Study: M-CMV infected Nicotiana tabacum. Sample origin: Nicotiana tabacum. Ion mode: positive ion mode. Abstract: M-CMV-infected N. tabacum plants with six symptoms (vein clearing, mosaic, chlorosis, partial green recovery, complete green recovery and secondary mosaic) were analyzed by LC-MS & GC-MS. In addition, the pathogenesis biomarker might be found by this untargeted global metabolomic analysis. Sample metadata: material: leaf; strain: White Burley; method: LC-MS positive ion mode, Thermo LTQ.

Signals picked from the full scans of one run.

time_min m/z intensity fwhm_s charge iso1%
2.40 195.1 6.5e4 12 - -
2.41 502.1 3.2e4 4 1 22
2.42 340.2 4.0e4 2 1 34
2.42 353.2 2.4e4 3 - -
2.42 162.1 2.2e4 8 - -
2.42 380.1 1.3e4 3 - -
2.42 536.2 1.3e4 2 - -
2.42 221.0 2.9e4 3 - -
2.42 260.0 2.4e4 2 - -
2.42 265.2 1.8e4 5 - -
2.43 442.0 4.1e4 2 1 11
2.43 442.6 2.6e4 4 1 16
2.43 224.1 2.0e4 22 - -
2.43 226.1 1.6e4 12 - -
2.43 446.0 1.5e4 7 1 42
2.43 345.2 1.2e4 5 - -
2.44 80.2 1.7e4 10 - -
2.44 284.2 1.5e4 4 - -
2.45 374.1 2.8e4 2 1 37
2.45 85.1 2.7e4 22 - -
2.45 172.1 2.6e4 3 - -
2.46 151.1 5.2e4 16 - -
2.46 235.9 3.0e4 6 - -
2.46 581.8 1.7e4 5 - -
2.46 112.0 1.5e4 2 - -
2.46 105.1 3.5e4 10 - -
2.46 258.3 1.7e4 3 - -
2.46 254.2 1.3e4 5 - -
2.48 183.1 3.5e4 5 - -
2.48 583.8 3.2e4 5 1 32
2.48 371.3 3.1e4 2 - -
2.48 355.0 2.9e4 2 - -
2.48 216.1 2.5e4 7 - -
2.48 377.2 1.9e4 3 - -
2.48 294.2 1.8e4 6 - -
2.48 445.4 1.8e4 2 - -
2.49 303.5 2.8e4 8 - -
2.49 310.2 2.0e4 5 - -
2.49 308.3 6.1e4 2 1 35
2.49 292.5 3.4e4 4 - -
2.49 242.2 2.2e4 3 - -
2.50 272.2 1.9e4 5 - -
2.50 390.5 1.4e4 5 - -
2.50 350.3 1.3e4 2 - -
2.51 333.3 6.8e4 2 1 33
2.51 262.2 2.9e4 2 - -
2.51 416.4 1.7e4 3 - -
2.51 268.1 1.5e4 8 - -
2.51 330.3 1.5e4 2 - -
2.51 345.9 1.3e4 2 - -
2.51 274.2 1.3e4 2 - -
2.52 496.4 4.1e4 2 - -
2.52 604.2 2.8e4 3 - -
2.52 497.5 2.7e4 2 1 45
2.52 403.2 2.2e4 2 - -
2.52 266.1 1.2e4 17 - -
2.52 351.2 1.2e4 3 - -
2.52 392.0 6.5e4 2 1 30
2.52 276.0 4.1e4 2 1 25
2.52 146.0 3.5e4 4 - -
2.52 249.1 1.9e4 3 - -
2.52 244.2 1.4e4 5 - -
2.53 145.1 2.9e4 6 - -
2.54 200.9 4.8e4 4 - -
2.54 356.1 2.8e4 2 - -
2.54 413.2 2.3e4 4 1 42
2.54 160.1 2.2e4 22 - -
2.54 405.4 2.0e4 2 - -
2.54 314.3 1.6e4 3 - -
2.55 218.1 2.5e4 14 - -
2.55 584.3 1.5e4 4 - -
2.55 353.2 1.2e4 4 - -
2.56 182.1 4.1e4 5 - -
2.56 389.5 3.4e4 9 - -
2.56 318.1 2.1e4 2 - -
2.56 425.9 1.8e4 2 - -
2.56 324.1 1.5e4 8 - -
2.56 241.1 1.2e4 14 - -
2.57 230.1 2.0e4 4 - -
2.57 232.0 2.5e4 3 - -
2.57 104.0 2.1e4 23 - -
2.57 127.1 1.6e4 56 - -
2.57 578.4 1.4e4 3 - -
2.58 156.1 2.0e4 2 - -
2.58 433.4 1.5e4 3 - -
2.58 344.2 1.4e4 4 - -
2.58 125.0 1.4e4 17 - -
2.58 637.8 1.4e4 3 1 34
2.59 258.3 2.8e4 2 - -
2.59 235.1 1.9e4 5 - -
2.59 263.2 1.3e4 2 - -
2.60 294.5 1.9e4 4 - -
2.60 540.4 1.3e4 3 - -
2.60 294.1 1.5e4 5 - -
2.61 219.1 6.1e4 2 - -
2.61 214.9 3.2e4 2 - -
2.61 252.1 2.7e4 2 - -
2.61 365.2 1.6e4 3 - -
2.61 314.1 1.6e4 3 - -
2.61 256.2 1.5e4 4 - -
2.61 257.2 1.3e4 4 - -
2.62 214.0 6.7e4 2 - -
2.62 213.1 4.6e4 4 - -
2.62 179.1 4.2e4 2 - -
2.62 227.2 4.2e4 2 - -
2.62 240.2 3.0e4 2 - -
2.62 228.2 1.9e4 3 - -
2.62 251.1 1.7e4 3 - -
2.62 250.2 1.6e4 2 - -
2.62 393.2 1.5e4 2 - -
2.62 237.1 1.4e4 13 - -
2.62 233.0 1.2e4 3 - -
2.63 409.3 5.5e4 2 - -
2.63 291.3 3.1e4 3 - -
2.63 94.1 2.9e4 55 - -
2.63 290.6 2.7e4 3 - -
2.63 289.2 2.5e4 3 - -
2.63 225.2 2.0e4 3 - -
2.63 500.5 1.5e4 7 - -
2.63 222.1 1.4e4 18 - -
2.63 140.1 1.3e4 10 - -
2.63 450.2 1.2e4 2 - -
2.63 221.2 2.9e4 2 - -
2.63 265.2 2.3e4 2 - -
2.63 403.4 2.1e4 2 - -
2.63 306.3 2.0e4 2 - -
2.63 162.1 1.8e4 11 - -
2.63 545.3 1.8e4 2 1 35
2.63 229.1 1.6e4 6 - -
2.63 243.1 1.3e4 2 - -
2.63 461.4 1.3e4 2 - -
2.63 469.2 1.2e4 3 - -
2.64 337.9 6.1e4 2 1 32
2.64 300.0 4.1e4 3 - -
2.64 220.1 3.1e4 4 - -
2.64 558.7 2.5e4 3 - -
2.64 426.1 2.0e4 2 - -
2.64 242.2 1.4e4 6 - -
2.64 298.0 1.3e4 4 - -
2.64 190.1 4.6e4 2 - -
2.64 557.4 2.8e4 2 - -
2.64 436.0 2.5e4 2 - -
2.64 438.0 2.2e4 2 - -
2.64 440.4 2.1e4 3 - -
2.64 577.2 2.1e4 3 1 49
2.64 357.4 1.7e4 4 - -
2.64 579.4 1.5e4 2 - -
2.64 364.1 1.4e4 3 - -
2.64 427.3 1.4e4 4 - -
2.64 582.3 1.3e4 3 - -
2.65 329.3 7.0e4 2 1 26
2.65 353.9 6.2e4 2 1 23
2.65 374.0 5.0e4 2 - -
2.65 363.4 3.6e4 4 - -
2.65 590.2 3.1e4 2 - -
2.65 439.3 2.9e4 2 - -
2.65 434.2 2.8e4 2 1 41
2.65 259.2 2.2e4 3 - -
2.65 572.9 1.7e4 1 - -
2.65 436.9 1.7e4 3 - -
2.65 487.4 1.3e4 2 - -
2.66 596.8 2.9e4 3 1 53
2.66 594.2 2.1e4 2 - -
2.66 590.4 1.8e4 3 - -
2.66 381.2 1.7e4 2 - -
2.66 479.5 1.4e4 3 - -
2.66 620.3 1.3e4 2 - -
2.66 591.3 5.2e4 2 1 25
2.66 628.3 4.8e4 2 - -
2.66 609.2 4.4e4 2 1 55
2.66 573.8 4.0e4 2 - -
2.66 258.1 4.0e4 2 - -
2.66 387.2 2.9e4 5 1 35
2.66 611.2 2.5e4 2 1 64
2.66 774.0 2.1e4 4 - -
2.66 458.3 1.6e4 2 - -
2.66 621.3 1.6e4 2 - -
2.66 446.1 1.5e4 2 - -
2.66 560.5 1.4e4 1 - -
2.67 386.9 6.1e4 2 1 16
2.67 622.3 5.9e4 2 - -
2.67 453.7 2.6e4 1 - -
2.67 452.7 2.3e4 2 - -
2.67 422.2 2.2e4 2 - -
2.67 456.9 1.8e4 5 - -
2.67 834.3 1.7e4 2 1 76
2.67 327.2 1.5e4 3 - -
2.67 690.2 1.5e4 3 - -
2.67 631.0 1.3e4 2 - -
2.67 756.8 1.2e4 2 - -
2.67 413.1 1.2e4 3 - -
2.67 268.2 1.2e4 3 - -
2.68 206.2 4.8e4 3 - -
2.68 423.2 2.0e4 2 - -
2.68 598.0 1.9e4 3 1 59
2.68 485.0 1.4e4 2 - -
2.68 413.4 1.4e4 9 - -
2.68 501.4 1.4e4 3 - -
2.68 302.1 2.9e4 2 - -
2.68 316.1 2.8e4 3 - -
